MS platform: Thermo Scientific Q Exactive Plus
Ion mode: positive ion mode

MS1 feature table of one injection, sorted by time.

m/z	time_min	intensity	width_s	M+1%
657.476	13.90	1.0e6	3	-
638.457	13.90	9.3e5	4	62
632.399	13.90	8.0e5	2	-
848.628	13.91	3.0e6	8	54
613.451	13.91	1.5e6	3	-
616.443	13.91	1.0e6	6	59
435.809	13.91	6.5e5	6	62
635.433	13.92	2.9e6	4	31
507.368	13.92	2.8e6	3	50
686.467	13.92	2.4e6	4	38
501.338	13.92	2.2e6	3	-
588.373	13.92	1.9e6	3	-
424.818	13.92	1.2e6	7	48
456.403	13.92	1.0e6	6	-
594.431	13.92	1.0e6	7	79
350.326	13.92	6.8e5	6	-
114.091	13.94	3.3e6	43	-
247.242	13.94	2.6e6	2	-
341.283	13.94	2.6e6	3	-
569.425	13.94	2.5e6	3	-
544.346	13.94	2.4e6	2	33
396.219	13.94	1.5e6	5	-
213.184	13.94	1.5e6	2	-
227.200	13.94	1.4e6	2	-
199.169	13.94	1.4e6	2	-
349.273	13.94	1.3e6	3	-
181.158	13.94	8.5e5	2	-
195.174	13.94	7.3e5	3	-
482.419	13.94	7.0e5	5	-
531.365	13.94	7.0e5	6	-
95.085	13.94	6.8e5	5	-
135.116	13.94	6.0e5	2	-
491.372	13.94	5.0e5	5	-
525.398	13.95	3.6e6	4	-
485.355	13.95	3.6e6	3	50
732.545	13.95	2.1e6	8	-
600.430	13.95	1.5e6	3	-
758.524	13.95	1.3e6	5	34
400.320	13.95	1.2e6	3	-
323.273	13.95	7.5e5	3	-
563.354	13.95	5.1e5	3	-
457.312	13.96	4.1e6	3	22
435.331	13.96	7.8e5	3	-
500.321	13.98	2.2e6	3	25
526.430	13.98	1.5e6	3	-
454.828	13.98	1.0e6	3	38
572.417	13.98	1.0e6	9	78
465.820	13.98	8.3e5	3	-
457.294	13.98	6.7e5	6	-
908.648	13.98	6.3e5	3	-
556.405	13.99	3.0e6	4	29
482.404	13.99	2.1e6	3	-
85.100	13.99	1.7e6	3	-
299.258	13.99	1.6e6	3	-
85.101	13.99	1.5e6	4	-
417.335	13.99	1.5e6	3	-
391.304	13.99	1.3e6	3	-
832.560	13.99	5.7e5	5	40
438.378	14.00	3.8e6	3	29
144.982	14.00	3.2e6	145	-
864.623	14.00	2.7e6	3	54
432.815	14.00	2.3e6	3	-
394.352	14.00	1.9e6	3	-
528.391	14.00	1.7e6	5	55
550.404	14.00	1.6e6	5	60
443.806	14.00	1.5e6	2	-
165.112	14.00	1.3e6	3	-
774.555	14.00	1.1e6	5	52
846.612	14.00	9.6e5	6	60
436.363	14.00	9.3e5	3	-
579.407	14.00	8.0e5	5	60
720.451	14.00	7.7e5	3	43
431.276	14.00	6.7e5	3	-
601.420	14.00	6.3e5	3	46
519.878	14.00	5.5e5	5	-
338.341	14.00	5.0e5	71	-
456.295	14.01	2.5e6	2	-
461.250	14.01	1.6e6	2	-
423.810	14.01	5.8e5	6	35
649.447	14.01	5.7e5	5	-
497.865	14.01	5.2e5	2	-
746.524	14.01	5.0e5	4	-
421.793	14.03	1.5e6	3	-
369.261	14.03	1.5e6	4	-
410.803	14.03	1.5e6	3	-
346.271	14.03	1.4e6	3	28
676.425	14.03	1.0e6	3	48
482.323	14.03	8.7e5	4	-
702.498	14.03	5.4e5	4	-
402.289	14.03	5.0e5	3	-
419.316	14.04	4.0e6	4	42
283.224	14.04	7.2e5	3	-
473.308	14.04	5.8e5	3	-
261.242	14.04	5.6e5	4	-
730.494	14.05	2.0e6	5	41
632.399	14.05	1.8e6	3	35
506.378	14.05	1.4e6	9	63
781.527	14.05	9.7e5	3	-
388.790	14.05	9.0e5	3	-
658.472	14.05	7.9e5	7	43
228.232	14.05	6.6e5	3	-
462.334	14.05	5.8e5	4	46
380.276	14.05	5.1e5	2	-
564.295	14.07	2.0e6	2	-
614.446	14.07	1.3e6	4	-
605.422	14.07	9.8e5	5	-
429.318	14.07	7.3e5	4	-
535.381	14.07	5.9e5	5	50
281.247	14.08	2.7e6	3	-
320.279	14.08	2.4e6	3	-
588.373	14.08	2.3e6	3	35
737.501	14.08	1.7e6	3	39
316.284	14.08	1.3e6	3	-
81.393	14.08	9.9e5	2	-
429.282	14.08	8.1e5	2	-
440.321	14.08	8.1e5	3	-
263.237	14.08	7.6e5	3	-
394.203	14.08	6.1e5	3	-
218.119	14.08	6.1e5	3	-
570.420	14.09	1.7e6	5	27
513.368	14.09	6.2e5	5	-
491.355	14.11	6.3e5	6	52
418.308	14.11	4.6e5	3	-
544.347	14.12	3.7e6	3	30
111.020	14.12	3.3e6	42	-
380.300	14.12	3.2e6	3	20
693.475	14.12	2.8e6	3	35
561.396	14.12	1.8e6	5	-
671.493	14.12	9.4e5	3	39
430.295	14.12	7.5e5	3	-
539.414	14.12	7.4e5	5	-
507.368	14.12	6.6e5	4	52
818.582	14.13	2.9e6	7	52
524.370	14.13	2.6e6	6	28
484.365	14.13	1.2e6	8	53
774.555	14.13	9.3e5	3	-
205.017	14.13	5.6e5	30	-
711.504	14.13	5.3e5	7	57
689.992	14.13	4.8e5	7	-
627.467	14.15	1.7e6	3	32
485.355	14.15	1.3e6	6	58
665.422	14.15	4.9e5	4	-
500.321	14.16	4.2e6	3	28
463.342	14.16	2.0e6	4	44
505.276	14.16	1.9e6	5	-
730.530	14.16	1.5e6	3	36
200.201	14.16	1.2e6	4	-
336.274	14.16	7.5e5	5	-
658.472	14.16	6.2e5	7	-
122.096	14.16	5.8e5	78	-
110.522	14.16	5.3e5	13	-
583.440	14.17	2.7e6	3	-
394.316	14.17	2.7e6	3	24
554.425	14.17	2.4e6	5	-
399.271	14.17	1.8e6	3	22
614.446	14.17	1.5e6	6	28
621.396	14.17	8.3e5	3	-
129.987	14.17	5.2e5	41	-
438.342	14.18	3.1e6	6	23
482.368	14.18	2.9e6	5	25
686.503	14.18	2.9e6	4	38
441.329	14.18	2.8e6	4	48
427.356	14.18	2.0e6	5	32
744.509	14.18	1.4e6	6	44
443.297	14.18	1.4e6	4	17
492.362	14.18	7.7e5	5	57
667.479	14.18	7.2e5	9	61
689.492	14.18	5.5e5	6	36
462.854	14.20	2.6e6	9	37
464.830	14.20	1.3e6	9	70
165.091	14.20	1.2e6	5	-
100.112	14.20	6.8e5	152	-
487.323	14.20	5.6e5	6	26
445.367	14.21	3.1e6	4	30
570.420	14.21	2.2e6	6	30
453.839	14.21	2.0e6	9	47
820.596	14.21	1.3e6	4	-
584.472	14.21	1.2e6	3	-
470.350	14.21	1.1e6	6	15
645.465	14.21	8.3e5	6	65
419.316	14.21	7.2e5	3	32
577.370	14.21	6.8e5	3	-
776.571	14.22	3.1e6	4	49
455.333	14.22	2.2e6	4	25
906.670	14.22	1.9e6	8	47
511.403	14.22	1.4e6	4	-
816.565	14.22	1.0e6	5	43
445.326	14.22	8.1e5	6	48
450.378	14.22	5.9e5	6	-
674.468	14.22	4.9e5	6	49
540.445	14.24	2.5e6	3	36
533.344	14.24	8.7e5	2	-
355.245	14.24	8.3e5	3	-
646.414	14.24	7.5e5	3	-
501.354	14.25	1.4e6	3	-
601.439	14.25	1.2e6	8	65
602.388	14.25	9.6e5	2	-
461.362	14.25	7.8e5	4	-
737.499	14.25	6.0e5	4	-
513.367	14.25	5.9e5	6	-
558.400	14.25	5.4e5	5	-
496.420	14.26	3.7e6	4	34
526.394	14.26	2.4e6	8	33
448.337	14.26	1.6e6	6	55
623.452	14.26	1.0e6	7	67
489.318	14.26	7.3e5	3	-
702.500	14.26	5.9e5	5	-
482.404	14.26	5.0e5	6	-
431.351	14.28	3.4e6	3	29
85.100	14.28	1.2e6	7	-
693.475	14.28	1.1e6	3	-
536.388	14.28	8.6e5	5	66
174.128	14.28	7.8e5	103	-
832.597	14.28	7.6e5	6	38
608.930	14.28	4.9e5	7	-
630.441	14.28	4.8e5	5	46
649.448	14.29	1.9e6	5	30
788.535	14.29	1.8e6	6	44
658.472	14.29	1.3e6	3	-
834.612	14.29	9.5e5	6	-
466.328	14.29	7.6e5	5	32
85.102	14.29	7.5e5	6	-
441.371	14.29	6.8e5	3	-
482.368	14.30	3.1e6	3	27
514.376	14.30	1.6e6	3	55
463.823	14.30	6.9e5	7	68
461.345	14.32	2.5e6	7	48
605.422	14.32	2.2e6	3	34
514.336	14.32	1.0e6	3	-
142.159	14.32	7.7e5	70	-
452.831	14.32	7.2e5	8	48
492.363	14.33	3.5e6	3	64
561.396	14.33	3.1e6	4	32
614.446	14.33	2.3e6	3	-
515.355	14.33	1.8e6	4	31
408.368	14.33	1.6e6	3	27
579.426	14.33	1.3e6	9	63
557.413	14.33	1.3e6	9	68
539.415	14.33	8.0e5	3	-
128.143	14.33	7.7e5	83	-
586.415	14.33	4.7e5	6	-
790.587	14.34	1.7e6	6	40
228.232	14.34	1.1e6	3	-
564.402	14.34	6.3e5	6	46
471.328	14.36	4.0e6	3	27
438.342	14.36	2.4e6	4	25
495.388	14.36	1.4e6	3	-
734.467	14.36	5.2e5	3	-
570.420	14.37	3.3e6	4	32
451.362	14.37	3.1e6	3	-
341.266	14.37	2.8e6	4	23
364.342	14.37	4.7e5	3	-
746.561	14.38	3.6e6	6	39
876.624	14.38	2.1e6	7	50
535.399	14.38	1.6e6	8	48
878.637	14.38	1.4e6	4	48
496.420	14.38	1.2e6	4	29
470.311	14.38	1.1e6	3	-
690.440	14.38	1.0e6	2	44
450.815	14.38	1.0e6	3	42
498.363	14.38	8.1e5	16	51
439.824	14.38	7.5e5	3	47
450.378	14.38	7.1e5	5	-
542.389	14.38	6.2e5	6	51
593.331	14.38	4.7e5	13	45
427.302	14.39	4.1e6	3	22
520.376	14.39	7.2e5	6	38
646.415	14.41	1.0e6	5	43
394.316	14.41	6.3e5	3	-
834.613	14.42	2.5e6	4	47
426.324	14.42	2.3e6	3	42
428.802	14.42	1.1e6	3	-
487.324	14.42	8.9e5	6	-
417.811	14.42	6.9e5	3	51
438.816	14.42	5.8e5	7	-
704.541	14.42	4.7e5	5	-
602.389	14.43	1.2e6	3	40
383.276	14.43	1.1e6	3	-
802.551	14.43	4.7e5	6	44
790.587	14.45	3.7e6	3	39
480.368	14.45	8.4e5	6	34
447.329	14.45	5.9e5	5	46
513.387	14.46	1.0e6	10	57
443.298	14.46	8.4e5	3	-
558.363	14.47	1.3e6	3	34
275.258	14.47	1.0e6	3	-
297.240	14.47	1.0e6	3	-
420.214	14.47	5.4e5	3	24
334.295	14.49	1.1e6	3	-
751.517	14.49	6.1e5	4	40
394.316	14.50	2.2e6	3	20
452.358	14.50	8.9e5	6	-
656.493	14.50	5.9e5	4	-
707.491	14.51	1.4e6	3	42
540.410	14.51	1.1e6	4	-
538.518	14.51	5.7e5	17	37
484.472	14.51	5.6e5	14	35
427.303	14.51	4.9e5	3	-
672.488	14.53	4.9e5	4	-
663.465	14.54	1.2e6	4	35
514.337	14.54	1.1e6	3	33
612.467	14.54	1.0e6	4	-
470.350	14.54	7.5e5	4	50
519.292	14.54	5.2e5	3	-
744.546	14.54	5.2e5	4	48
482.860	14.55	1.2e6	10	55
846.577	14.55	1.1e6	6	41
448.337	14.55	9.3e5	4	48
496.384	14.55	8.9e5	12	-
494.353	14.55	6.0e5	9	-
520.376	14.55	5.1e5	7	53
700.519	14.57	1.1e6	3	39
628.462	14.57	7.9e5	5	33
964.712	14.57	5.3e5	10	58
619.438	14.58	2.2e6	4	38
568.441	14.58	1.9e6	3	27
531.273	14.59	4.0e6	3	36
656.493	14.59	2.4e6	3	37
576.331	14.59	1.5e6	3	36
493.851	14.59	1.2e6	9	18
553.255	14.59	8.3e5	3	-
652.473	14.59	6.2e5	9	71
499.371	14.59	5.8e5	5	-
630.962	14.59	5.6e5	8	20
575.412	14.61	3.8e6	3	33
490.365	14.61	2.4e6	8	54
584.436	14.61	1.3e6	3	32
452.357	14.61	8.3e5	4	-
553.430	14.61	8.1e5	3	37
790.587	14.61	6.7e5	3	49
598.488	14.61	5.3e5	3	-
492.843	14.61	5.2e5	8	58
612.467	14.63	3.7e6	3	35
746.561	14.63	1.3e6	4	46
630.460	14.63	7.1e5	10	27
702.535	14.65	2.8e6	4	33
540.409	14.65	2.2e6	3	27
509.404	14.65	1.3e6	4	30
608.447	14.65	9.1e5	9	74
554.462	14.65	6.8e5	4	36
586.935	14.65	6.2e5	10	-
527.885	14.65	6.2e5	10	-
256.263	14.66	1.3e6	4	-
455.345	14.66	5.3e5	6	-
658.509	14.67	3.7e6	5	38
465.378	14.67	1.9e6	4	27
510.436	14.67	9.3e5	5	35
496.384	14.69	2.2e6	3	27
527.384	14.69	1.1e6	11	21
628.462	14.69	8.1e5	3	31
521.384	14.69	5.8e5	4	60
723.540	14.69	5.7e5	17	43
549.396	14.69	4.8e5	7	52
476.350	14.70	2.5e6	8	52
421.352	14.70	2.4e6	4	25
934.665	14.70	1.3e6	7	48
466.410	14.70	1.2e6	4	28
564.420	14.70	9.3e5	9	62
529.371	14.70	7.7e5	3	-
692.415	14.70	6.1e5	5	-
467.837	14.70	5.7e5	8	75
352.321	14.70	4.9e5	2	-
584.436	14.71	1.1e6	4	34
485.344	14.73	1.3e6	4	26
499.371	14.73	9.4e5	4	52
478.828	14.73	6.9e5	8	54
452.358	14.74	1.5e6	3	25
477.357	14.74	1.5e6	4	46
475.342	14.74	9.8e5	5	49
399.308	14.75	2.1e6	4	24
377.326	14.75	1.8e6	3	24
540.410	14.75	1.7e6	3	29
436.363	14.77	4.0e6	4	24
441.318	14.77	1.0e6	4	26
455.345	14.78	1.3e6	4	49
496.384	14.79	1.6e6	4	29
452.358	14.82	2.2e6	3	28
392.337	14.82	1.3e6	3	21
542.407	14.82	6.6e5	12	62
282.279	14.82	5.7e5	3	-
457.313	14.82	5.3e5	3	-
904.619	14.82	5.1e5	6	42
804.603	14.83	6.7e5	4	41
333.300	14.87	1.9e6	3	20
760.577	14.87	1.6e6	3	41
350.326	14.87	1.4e6	3	20
408.332	14.87	5.3e5	3	24
355.282	14.88	6.8e5	4	22
316.285	14.89	2.5e6	3	18
716.551	14.90	2.4e6	3	44
522.872	14.91	8.6e5	8	59
511.881	14.91	7.1e5	9	51
519.386	14.92	1.5e6	9	-
672.525	14.93	3.4e6	4	37
336.289	14.96	3.5e6	2	23
297.279	14.96	1.5e6	2	20
519.888	14.96	8.2e5	9	-
626.483	14.99	5.6e5	3	35
589.428	15.00	9.0e5	4	36
554.426	15.01	5.0e5	3	33
